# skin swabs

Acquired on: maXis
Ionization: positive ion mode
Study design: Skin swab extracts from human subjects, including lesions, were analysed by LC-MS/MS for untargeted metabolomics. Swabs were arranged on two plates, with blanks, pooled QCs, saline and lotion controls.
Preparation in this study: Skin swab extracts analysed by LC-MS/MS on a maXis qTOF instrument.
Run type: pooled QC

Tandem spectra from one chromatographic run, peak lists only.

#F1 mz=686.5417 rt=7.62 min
+++ [25-100%] at m/z 89.061; 133.088; 190.044; 228.116; 481.374; 554.294; 650.412; 650.940; 684.518; 686.542.

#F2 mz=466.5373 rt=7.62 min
+++ [25-100%] at m/z 466.535.
++ [5-25%] at m/z 228.121; 298.348.
+ [0-5%] at m/z 113.101; 119.109; 207.036; 256.825; 270.311; 336.009; 464.998.

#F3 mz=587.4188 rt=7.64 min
+++ [25-100%] at m/z 112.118; 133.086; 161.124; 177.111; 199.123; 233.177; 265.166; 584.387; 584.889; 585.390.

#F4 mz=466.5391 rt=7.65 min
+++ [25-100%] at m/z 466.534.
+ [0-5%] at m/z 98.919; 173.135; 177.110; 198.874; 220.163; 238.958; 241.209; 423.270; 433.361.

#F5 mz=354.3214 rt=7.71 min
+++ [25-100%] at m/z 313.296; 331.307; 354.319.
++ [5-25%] at m/z 99.066; 100.070; 147.077; 148.083; 155.126; 177.013; 332.301.

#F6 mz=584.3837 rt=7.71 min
+++ [25-100%] at m/z 584.381.
++ [5-25%] at m/z 103.072; 117.093; 164.028; 330.187; 378.968; 527.388; 531.362; 581.909; 582.392.

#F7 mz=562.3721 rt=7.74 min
+++ [25-100%] at m/z 101.058; 210.117; 560.133; 560.429; 562.372.
++ [5-25%] at m/z 310.308; 447.296; 559.141; 559.492; 559.908.

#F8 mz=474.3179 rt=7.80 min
+++ [25-100%] at m/z 474.315.
++ [5-25%] at m/z 133.083; 161.120; 185.211; 221.141; 351.198; 351.704; 369.728; 463.833; 464.332.

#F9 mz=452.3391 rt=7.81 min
+++ [25-100%] at m/z 89.062; 133.084; 134.086; 155.098; 177.121; 232.137; 397.235; 400.272; 438.235; 450.297.

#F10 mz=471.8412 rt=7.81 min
+++ [25-100%] at m/z 105.089; 125.133; 132.988; 153.004; 177.111; 219.119; 228.122; 229.214; 256.814; 331.173.

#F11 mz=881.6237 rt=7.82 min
+++ [25-100%] at m/z 881.616.
++ [5-25%] at m/z 877.660.
+ [0-5%] at m/z 89.064; 99.119; 133.082; 176.096; 819.480; 878.677; 879.594; 879.656.

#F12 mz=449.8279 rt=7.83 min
+++ [25-100%] at m/z 98.985; 130.093; 278.811; 282.063; 285.872; 291.280; 318.806; 433.321; 447.299; 447.391.

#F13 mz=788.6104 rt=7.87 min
+++ [25-100%] at m/z 788.602.
++ [5-25%] at m/z 133.089; 177.110; 185.118; 242.837; 382.709; 384.240; 541.365; 675.358; 771.591.

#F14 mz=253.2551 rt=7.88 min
+++ [25-100%] at m/z 96.103; 99.117; 111.086; 113.097; 121.107; 155.175; 196.864.
++ [5-25%] at m/z 202.109.

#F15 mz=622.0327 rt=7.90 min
+++ [25-100%] at m/z 622.026.
++ [5-25%] at m/z 287.957; 540.004; 619.423.
+ [0-5%] at m/z 147.097; 233.178; 243.240; 342.097; 353.962; 455.983.

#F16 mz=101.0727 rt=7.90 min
+++ [25-100%] at m/z 101.071.
++ [5-25%] at m/z 100.514.

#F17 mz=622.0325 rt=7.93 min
+++ [25-100%] at m/z 622.027.
++ [5-25%] at m/z 167.942; 233.177; 290.951; 334.786; 415.973; 475.987; 540.014; 619.421; 620.430.

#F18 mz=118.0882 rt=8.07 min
+++ [25-100%] at m/z 118.088.
++ [5-25%] at m/z 80.939.

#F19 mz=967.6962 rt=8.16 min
+++ [25-100%] at m/z 967.692.
+ [0-5%] at m/z 474.041; 525.680; 686.460; 686.959; 734.087; 745.404; 879.887; 922.015; 944.819.

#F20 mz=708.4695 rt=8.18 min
+++ [25-100%] at m/z 708.463.
++ [5-25%] at m/z 89.061; 117.097; 133.086; 166.091; 177.116; 228.123; 664.419; 705.985; 706.494.

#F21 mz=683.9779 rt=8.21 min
+++ [25-100%] at m/z 87.079; 133.089; 180.064; 238.784; 285.271; 302.091; 354.289; 394.312; 642.935; 680.992.

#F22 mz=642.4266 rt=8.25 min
+++ [25-100%] at m/z 97.095; 98.984; 298.170; 311.314; 476.199; 576.405; 631.951; 639.965; 640.452; 640.525.

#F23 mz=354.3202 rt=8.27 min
+++ [25-100%] at m/z 331.304; 354.317.
++ [5-25%] at m/z 101.043; 113.079; 129.078; 313.291; 314.292; 315.297; 332.301; 336.301.

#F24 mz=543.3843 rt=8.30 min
+++ [25-100%] at m/z 89.061; 133.086; 177.113; 221.135; 254.144; 333.187; 420.232; 421.242; 422.243; 543.378.

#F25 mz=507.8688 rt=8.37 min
+++ [25-100%] at m/z 117.089; 124.090; 133.085; 173.150; 187.096; 233.174; 265.160; 375.198; 459.281; 499.363.

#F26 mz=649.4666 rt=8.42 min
+++ [25-100%] at m/z 649.462.
++ [5-25%] at m/z 101.062; 225.167; 281.261; 417.281; 429.279; 472.366; 523.302; 563.345; 647.441.

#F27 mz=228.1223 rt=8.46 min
+++ [25-100%] at m/z 228.119.
++ [5-25%] at m/z 156.981; 211.129.
+ [0-5%] at m/z 198.074.

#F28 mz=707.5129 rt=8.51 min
+++ [25-100%] at m/z 707.505.
++ [5-25%] at m/z 487.322; 705.485.
+ [0-5%] at m/z 117.091; 175.130; 184.106; 587.546; 621.396; 626.425; 705.565.

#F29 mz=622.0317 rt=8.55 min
+++ [25-100%] at m/z 622.027.
++ [5-25%] at m/z 89.054; 133.088; 177.118; 267.944; 287.940; 371.229; 415.973; 540.005; 619.461.

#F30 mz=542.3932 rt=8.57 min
+++ [25-100%] at m/z 81.032; 115.110; 117.092; 173.156; 187.142; 228.122; 231.200; 243.182; 247.188; 385.252.

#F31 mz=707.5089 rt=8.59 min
+++ [25-100%] at m/z 707.504.
++ [5-25%] at m/z 704.541; 705.491.
+ [0-5%] at m/z 159.133; 168.984; 228.117; 447.289; 577.438; 650.228; 704.874.

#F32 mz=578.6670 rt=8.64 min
+++ [25-100%] at m/z 173.161; 178.135; 228.131; 256.134; 326.377; 330.239; 345.165; 426.985; 571.421; 575.402.

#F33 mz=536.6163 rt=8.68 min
+++ [25-100%] at m/z 536.613.
++ [5-25%] at m/z 281.291; 282.280; 534.587.
+ [0-5%] at m/z 118.125; 225.030; 274.805; 284.291; 289.786; 533.379.

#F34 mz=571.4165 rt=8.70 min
+++ [25-100%] at m/z 81.031; 115.113; 117.092; 173.152; 347.281.
++ [5-25%] at m/z 228.123; 231.193; 233.178; 243.172; 387.274.

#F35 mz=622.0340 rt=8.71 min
+++ [25-100%] at m/z 622.028.
++ [5-25%] at m/z 228.121.
+ [0-5%] at m/z 142.070; 175.141; 248.925; 292.928; 294.204; 336.954; 341.996; 413.975.

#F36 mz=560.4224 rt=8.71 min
+++ [25-100%] at m/z 115.112; 117.092; 173.155; 175.134; 233.174; 291.213.
++ [5-25%] at m/z 115.076; 228.121; 231.194; 349.252.

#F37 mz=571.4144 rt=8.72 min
+++ [25-100%] at m/z 115.113; 117.092; 173.154; 175.134; 214.155; 231.196; 233.178; 347.277.
++ [5-25%] at m/z 243.177; 371.239.

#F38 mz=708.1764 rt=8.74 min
+++ [25-100%] at m/z 228.093; 228.120; 309.226; 499.356; 708.168.
++ [5-25%] at m/z 262.199; 335.133; 374.097; 441.327; 706.510.

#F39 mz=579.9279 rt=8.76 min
+++ [25-100%] at m/z 115.114; 116.088; 116.126; 173.148; 228.119; 231.191; 300.353; 326.374; 571.406; 579.929.

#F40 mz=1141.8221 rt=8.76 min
+++ [25-100%] at m/z 1141.816.
++ [5-25%] at m/z 228.123; 266.995; 1114.283.
+ [0-5%] at m/z 229.113; 313.201; 368.880; 559.704; 734.527; 1115.260.

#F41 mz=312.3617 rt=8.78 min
+++ [25-100%] at m/z 312.362.
++ [5-25%] at m/z 101.065; 170.093; 228.125; 257.221; 272.968; 282.324; 310.306.
+ [0-5%] at m/z 81.079; 252.967.

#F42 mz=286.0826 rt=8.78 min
+++ [25-100%] at m/z 228.117; 284.326.
++ [5-25%] at m/z 82.944; 196.170; 223.993; 228.240; 229.095; 229.118; 230.127; 246.128.

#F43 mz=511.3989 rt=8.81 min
+++ [25-100%] at m/z 228.126; 509.585; 511.393.
++ [5-25%] at m/z 82.947; 113.060; 127.089; 206.139; 255.255; 427.285; 508.576.

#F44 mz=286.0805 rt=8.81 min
+++ [25-100%] at m/z 228.121.
++ [5-25%] at m/z 165.107; 200.860; 210.108; 214.969; 228.078; 244.127; 267.269; 284.297; 286.083.

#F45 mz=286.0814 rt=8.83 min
+++ [25-100%] at m/z 228.120.
++ [5-25%] at m/z 82.948; 201.115; 210.140; 226.121; 228.187; 229.118; 245.184; 284.167; 284.288.

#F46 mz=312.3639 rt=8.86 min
+++ [25-100%] at m/z 312.363.
++ [5-25%] at m/z 96.089; 99.122; 125.134; 228.117; 248.243; 251.078; 265.246; 310.286; 310.318.

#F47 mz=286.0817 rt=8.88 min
+++ [25-100%] at m/z 228.116; 286.082.
++ [5-25%] at m/z 215.891; 226.097; 229.120.

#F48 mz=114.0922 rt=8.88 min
+++ [25-100%] at m/z 114.092.
++ [5-25%] at m/z 113.067; 114.029; 114.074.
+ [0-5%] at m/z 114.116.

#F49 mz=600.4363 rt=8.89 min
+++ [25-100%] at m/z 81.034; 115.113; 117.091; 173.154; 175.134; 214.155; 228.119; 233.174; 243.180; 371.240.

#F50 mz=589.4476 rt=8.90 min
+++ [25-100%] at m/z 115.112; 117.091; 173.156; 175.132; 233.173.
++ [5-25%] at m/z 115.078; 174.156; 176.134; 234.178; 587.554.

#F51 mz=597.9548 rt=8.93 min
+++ [25-100%] at m/z 173.156; 233.177; 289.241; 347.276.
++ [5-25%] at m/z 115.110; 231.197; 243.171; 272.197; 371.247; 429.286.

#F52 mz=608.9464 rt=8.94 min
+++ [25-100%] at m/z 173.155; 293.707; 550.639; 608.942.
++ [5-25%] at m/z 109.099; 117.096; 204.987; 214.153; 243.178; 605.502.

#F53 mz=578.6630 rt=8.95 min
+++ [25-100%] at m/z 578.660.
++ [5-25%] at m/z 228.118; 522.594; 576.416.
+ [0-5%] at m/z 143.108; 158.963; 189.166; 326.378; 327.377; 576.499.

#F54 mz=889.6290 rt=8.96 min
+++ [25-100%] at m/z 889.621.
+ [0-5%] at m/z 227.200; 228.134; 252.906; 360.011; 373.314; 689.434; 885.685; 886.660; 887.693.

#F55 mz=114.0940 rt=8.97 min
+++ [25-100%] at m/z 114.092.
++ [5-25%] at m/z 114.030.

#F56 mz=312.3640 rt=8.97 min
+++ [25-100%] at m/z 312.364.
++ [5-25%] at m/z 310.317.
+ [0-5%] at m/z 175.979; 293.680.

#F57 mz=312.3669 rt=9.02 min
+++ [25-100%] at m/z 174.085; 228.116; 296.194; 310.302.

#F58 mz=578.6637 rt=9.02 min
+++ [25-100%] at m/z 578.660.
++ [5-25%] at m/z 150.097; 228.129; 282.278; 337.028; 453.205; 562.339; 575.507.
+ [0-5%] at m/z 282.251; 310.310.

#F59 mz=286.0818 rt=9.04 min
+++ [25-100%] at m/z 228.121.
++ [5-25%] at m/z 121.102; 226.109; 229.123; 239.876; 270.148; 279.901; 284.298; 284.329.
+ [0-5%] at m/z 229.743.

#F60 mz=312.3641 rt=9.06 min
+++ [25-100%] at m/z 228.120; 312.364.
++ [5-25%] at m/z 82.948; 142.936; 179.119; 185.098; 237.174; 255.152; 310.317.
+ [0-5%] at m/z 230.106.
